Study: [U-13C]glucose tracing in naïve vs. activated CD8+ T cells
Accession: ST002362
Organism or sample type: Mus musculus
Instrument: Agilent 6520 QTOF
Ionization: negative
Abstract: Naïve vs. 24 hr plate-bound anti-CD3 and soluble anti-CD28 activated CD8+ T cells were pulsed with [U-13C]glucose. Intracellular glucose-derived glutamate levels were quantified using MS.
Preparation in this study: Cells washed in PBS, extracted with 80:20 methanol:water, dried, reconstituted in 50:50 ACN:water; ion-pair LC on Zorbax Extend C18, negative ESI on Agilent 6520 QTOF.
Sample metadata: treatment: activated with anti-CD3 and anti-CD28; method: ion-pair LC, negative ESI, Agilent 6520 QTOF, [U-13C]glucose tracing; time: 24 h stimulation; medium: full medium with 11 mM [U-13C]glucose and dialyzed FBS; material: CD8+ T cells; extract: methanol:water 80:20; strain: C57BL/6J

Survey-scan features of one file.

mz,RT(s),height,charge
136.025,255,5.0e4,-
137.028,255,2.1e4,-
278.037,255,1.1e4,-
133.015,255,1.8e5,1
279.040,255,8.3e3,-
178.027,258,1.3e4,-
175.017,258,4.6e4,1
177.023,258,2.5e4,-
130.023,258,1.4e4,-
173.010,258,1.0e4,-
132.029,258,7.4e3,-
179.031,258,6.3e3,-
353.054,260,4.1e4,1
447.142,260,1.4e4,1
174.041,260,7.7e3,-
128.012,261,9.8e3,-
112.986,264,3.3e5,-
113.989,265,8.2e3,-
273.131,267,1.7e4,2
68.995,268,8.3e4,-
128.010,278,1.5e4,1
568.362,280,2.2e4,1
566.347,281,1.4e4,1
540.331,283,4.1e4,1
557.386,283,7.1e3,1
543.341,283,1.3e4,1
553.373,283,5.6e3,-
555.380,284,7.3e3,1
568.361,286,2.1e4,1
480.308,286,9.2e3,-
481.306,286,5.9e3,1
566.346,287,1.3e4,1
478.293,287,6.2e3,1
540.330,288,3.9e4,1
543.340,288,1.2e4,1
220.092,288,5.4e3,-
553.372,288,5.1e3,-
555.378,289,7.2e3,1
557.385,289,6.2e3,1
175.024,290,1.4e4,-
966.000,293,5.4e3,-
149.045,297,1.1e4,1
295.087,297,7.1e3,-
365.081,297,5.6e3,-
294.084,297,1.9e4,-
250.085,297,1.8e4,-
362.072,298,2.7e4,1
249.082,298,1.6e4,-
364.078,298,1.1e4,-
296.091,298,8.1e3,-
285.058,298,6.7e3,-
248.079,298,4.6e4,-
251.088,298,8.0e3,-
243.061,298,7.8e3,-
284.055,298,1.7e4,-
286.058,298,1.1e4,-
136.033,299,8.0e3,-
135.030,299,1.7e4,-
177.041,304,5.3e3,-
175.035,304,1.1e4,-
1033.988,310,8.5e3,-
139.043,310,7.2e3,-
289.067,312,8.7e3,-
151.025,314,5.5e3,-
157.036,315,1.2e4,-
130.087,317,1.8e4,1
206.103,318,6.8e3,1
193.027,319,1.2e5,1
195.033,319,5.9e4,-
191.020,319,3.4e4,-
196.037,319,3.3e4,-
197.040,319,1.3e4,-
192.023,320,1.0e4,-
124.991,321,2.2e4,1
955.973,322,9.5e3,-
955.996,323,9.6e3,1
197.809,326,1.4e4,-
622.312,326,1.1e4,1
619.302,326,5.0e3,-
955.972,329,1.2e4,1
616.376,329,6.0e3,1
602.330,329,1.8e4,1
599.320,329,9.0e3,-
622.300,330,7.1e3,1
600.317,330,9.3e3,1
179.056,332,5.9e3,-
195.812,333,1.3e4,-
197.808,334,1.6e4,1
955.997,335,1.1e4,1
260.765,341,1.9e4,-
704.374,341,1.3e4,-
486.565,341,7.5e3,-
552.510,341,4.9e3,-
258.768,341,3.4e4,-
112.897,341,3.2e4,-
556.505,341,2.1e4,-
706.372,341,1.4e4,-
778.310,341,1.3e4,1
1008.105,341,1.0e4,1
560.500,341,9.2e3,-
478.575,341,7.0e3,-
262.763,341,6.3e3,-
710.367,341,6.2e3,-
776.312,341,5.7e3,1
108.902,341,2.1e5,-
110.899,341,1.5e5,-
334.700,341,3.5e4,-
482.570,341,2.4e4,-
480.572,341,2.0e4,-
780.307,341,1.8e4,-
632.437,341,1.6e4,-
554.507,341,1.5e4,-
410.632,341,1.1e4,-
1000.114,341,8.3e3,1
854.242,341,8.1e3,-
404.640,341,8.0e3,-
186.830,341,6.5e3,-
1229.912,341,6.1e3,1
852.245,341,5.6e3,-
858.238,341,5.2e3,-
932.173,341,5.1e3,1
332.703,341,4.5e4,-
1004.110,341,1.8e4,1
408.635,341,1.8e4,-
406.637,341,1.8e4,-
558.503,341,1.7e4,-
184.833,341,1.5e4,-
708.369,341,1.1e4,-
628.443,341,1.1e4,-
634.435,341,1.0e4,-
702.377,341,7.8e3,-
928.178,341,5.7e3,1
1225.915,341,5.6e3,1
636.434,341,5.3e3,-
256.771,342,2.3e4,-
330.705,342,2.2e4,-
484.567,342,1.6e4,-
630.440,342,1.6e4,-
1002.113,342,1.5e4,1
782.305,342,1.4e4,1
182.836,342,1.3e4,-
1010.105,342,5.2e3,-
1301.849,342,5.2e3,1
336.697,342,1.5e4,-
856.240,342,7.3e3,-
955.997,344,6.3e3,1
1004.075,346,8.8e3,-
408.624,346,8.1e3,-
1002.078,346,7.4e3,-
118.931,346,9.6e3,-
332.695,346,2.2e4,-
780.283,346,6.4e3,-
1004.109,347,9.8e3,1
1002.111,347,8.6e3,1
1008.105,347,5.6e3,-
780.306,347,9.6e3,-
778.308,347,6.4e3,1
628.441,347,5.6e3,-
482.568,348,1.5e4,-
480.572,348,1.2e4,-
556.503,348,1.2e4,-
484.567,348,1.1e4,-
558.501,348,1.0e4,-
630.438,348,9.3e3,-
706.370,348,8.4e3,-
554.506,348,8.4e3,-
782.304,348,8.3e3,1
704.373,348,7.7e3,-
634.433,348,6.4e3,-
708.368,348,6.3e3,-
560.499,348,5.5e3,-
486.563,348,5.1e3,-
332.702,348,3.1e4,-
334.700,348,2.5e4,-
256.770,348,1.7e4,-
330.705,348,1.5e4,-
260.765,348,1.4e4,-
406.636,348,1.3e4,-
408.634,348,1.1e4,-
336.697,348,1.0e4,-
632.436,348,8.9e3,-
410.631,348,6.9e3,-
258.768,348,2.4e4,-
404.639,348,5.4e3,-
955.972,351,1.2e4,1
162.839,355,9.6e3,-
160.842,355,1.0e4,-
197.808,355,1.2e4,-
195.810,356,8.5e3,-
199.805,356,6.0e3,-
112.986,356,1.6e5,1
68.996,356,3.5e4,-
648.544,359,5.6e3,-
330.759,360,9.3e3,-
1028.282,360,7.6e3,-
912.361,360,6.4e3,1
674.528,360,6.3e3,1
649.542,360,5.6e3,-
682.522,360,5.0e3,-
268.805,360,7.0e4,-
